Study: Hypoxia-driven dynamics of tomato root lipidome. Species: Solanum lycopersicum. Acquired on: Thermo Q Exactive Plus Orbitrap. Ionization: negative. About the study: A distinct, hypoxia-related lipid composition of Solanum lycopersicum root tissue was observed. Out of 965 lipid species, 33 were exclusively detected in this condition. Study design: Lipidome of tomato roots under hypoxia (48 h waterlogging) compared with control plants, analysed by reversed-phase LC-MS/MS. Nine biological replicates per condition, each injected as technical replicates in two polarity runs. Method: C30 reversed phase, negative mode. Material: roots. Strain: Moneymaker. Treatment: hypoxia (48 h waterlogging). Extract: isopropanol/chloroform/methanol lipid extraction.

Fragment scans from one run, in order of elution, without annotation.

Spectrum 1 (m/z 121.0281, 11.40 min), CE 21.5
MZ = 92.0780,94.0286,121.0281
I = 0.02,0.02,1.00

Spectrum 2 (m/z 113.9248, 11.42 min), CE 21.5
MZ = 68.9942,69.9975,70.9028,76.0957,83.9798,97.9298,113.9248
I = 0.91,0.72,0.15,0.03,0.02,0.09,1.00

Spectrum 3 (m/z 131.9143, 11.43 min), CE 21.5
MZ = 67.3431,70.5997,70.6040,99.9243,100.9321,115.9193
I = 0.02,0.04,0.08,0.11,0.05,1.00

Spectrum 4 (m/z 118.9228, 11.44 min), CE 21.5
MZ = 100.9241,118.9230
I = 0.09,1.00

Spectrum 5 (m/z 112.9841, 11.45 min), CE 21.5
MZ = 68.9942,71.0461,112.9841
I = 1.00,0.02,0.11

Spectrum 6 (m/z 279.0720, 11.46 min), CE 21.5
MZ = 129.0180,162.8272,171.7861,173.0086,253.1556
I = 1.00,0.29,0.33,0.30,0.26

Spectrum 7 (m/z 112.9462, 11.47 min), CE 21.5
MZ = 59.0486,68.9942
I = 0.01,1.00

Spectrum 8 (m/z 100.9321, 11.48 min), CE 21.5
MZ = 54.9018,56.8935,76.9741,100.9320
I = 0.02,0.02,0.02,1.00

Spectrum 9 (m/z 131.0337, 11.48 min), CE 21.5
MZ = 70.0630,85.0644,87.0437,99.9240,105.0911,105.1342,113.9247,131.0338
I = 1.00,0.14,0.27,0.17,0.09,0.08,0.25,0.15

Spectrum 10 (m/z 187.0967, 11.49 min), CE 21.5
MZ = 66.8855,70.0100,125.0957,142.8974,143.8978,158.8916,159.8924,187.0967
I = 0.04,0.04,0.53,0.11,0.08,0.08,0.10,1.00

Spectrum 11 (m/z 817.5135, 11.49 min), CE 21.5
MZ = 71.1935,71.9499,90.8376,92.8072,98.6323,116.1729,120.5090,533.3243,817.5137
I = 0.09,0.02,0.06,0.02,0.02,0.02,0.02,0.02,1.00

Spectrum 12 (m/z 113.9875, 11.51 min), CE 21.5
MZ = 68.9942,69.9976,70.8826,97.9295,113.9874
I = 0.98,1.00,0.38,0.08,0.27

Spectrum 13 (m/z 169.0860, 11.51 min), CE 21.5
MZ = 50.8953,125.0958,143.9799,169.0864
I = 0.06,1.00,0.07,0.31

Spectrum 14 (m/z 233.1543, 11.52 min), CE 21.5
MZ = 83.0486,188.9397,216.1277,233.1542
I = 0.02,0.02,0.02,1.00

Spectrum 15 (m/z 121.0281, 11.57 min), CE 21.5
MZ = 68.3568,70.7453,72.4201,74.0750,97.2690,121.0281
I = 0.03,0.02,0.03,0.03,0.09,1.00

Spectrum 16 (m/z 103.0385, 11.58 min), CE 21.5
MZ = 57.0331,59.0486,78.9643,103.0387
I = 1.00,0.26,0.15,0.34

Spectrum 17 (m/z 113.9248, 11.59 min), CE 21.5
MZ = 68.9942,69.9975,97.9296,113.9247
I = 1.00,0.87,0.12,0.69

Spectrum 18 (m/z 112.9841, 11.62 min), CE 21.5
MZ = 68.9942,70.2744,112.9841
I = 1.00,0.02,0.11

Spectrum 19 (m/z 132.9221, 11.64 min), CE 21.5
MZ = 56.0328,100.9320,115.9193,115.9750,116.9192,132.9220
I = 0.02,0.05,1.00,0.02,0.03,0.21

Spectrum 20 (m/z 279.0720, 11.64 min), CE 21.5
MZ = 99.0069,129.0179,179.8128
I = 0.44,1.00,0.28

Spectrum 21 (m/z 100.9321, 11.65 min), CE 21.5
MZ = 99.9243,100.9243,100.9320,100.9644
I = 0.32,0.25,1.00,0.03

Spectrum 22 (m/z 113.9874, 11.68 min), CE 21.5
MZ = 68.9942,69.9975,107.0441,113.9875
I = 0.99,1.00,0.08,0.20

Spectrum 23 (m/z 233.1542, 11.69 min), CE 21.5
MZ = 70.8818,80.9817,83.0486,210.8151,233.1542
I = 0.11,0.02,0.03,0.02,1.00

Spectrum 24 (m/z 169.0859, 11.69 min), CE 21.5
MZ = 71.0486,125.0588,125.0958,169.0862
I = 0.09,0.12,1.00,0.38

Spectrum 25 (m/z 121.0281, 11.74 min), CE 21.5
MZ = 57.2567,57.4780,70.7757,107.8532,121.0281
I = 0.02,0.03,0.13,0.03,1.00

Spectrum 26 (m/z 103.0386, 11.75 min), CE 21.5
MZ = 57.0329,59.0485,83.1123,103.0387
I = 1.00,0.37,0.19,0.38

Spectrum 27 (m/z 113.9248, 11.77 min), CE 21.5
MZ = 68.9942,69.9976,97.9298,102.8870,113.9248
I = 0.76,0.67,0.12,0.07,1.00

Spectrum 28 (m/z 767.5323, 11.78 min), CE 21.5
MZ = 255.2326,277.2182,278.2212,279.2328,280.2365,281.2497,504.3119,505.3147,511.2938,767.5392
I = 0.07,0.05,0.05,1.00,0.72,0.04,0.03,0.07,0.04,0.79

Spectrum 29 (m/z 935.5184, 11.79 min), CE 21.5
MZ = 96.8878,100.9319,115.9193,158.9744,440.0437,456.9713,853.3806
I = 0.03,0.18,0.63,1.00,0.03,0.03,0.03

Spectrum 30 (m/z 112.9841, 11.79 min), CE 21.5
MZ = 59.0487,68.9942,112.9841
I = 0.01,1.00,0.10
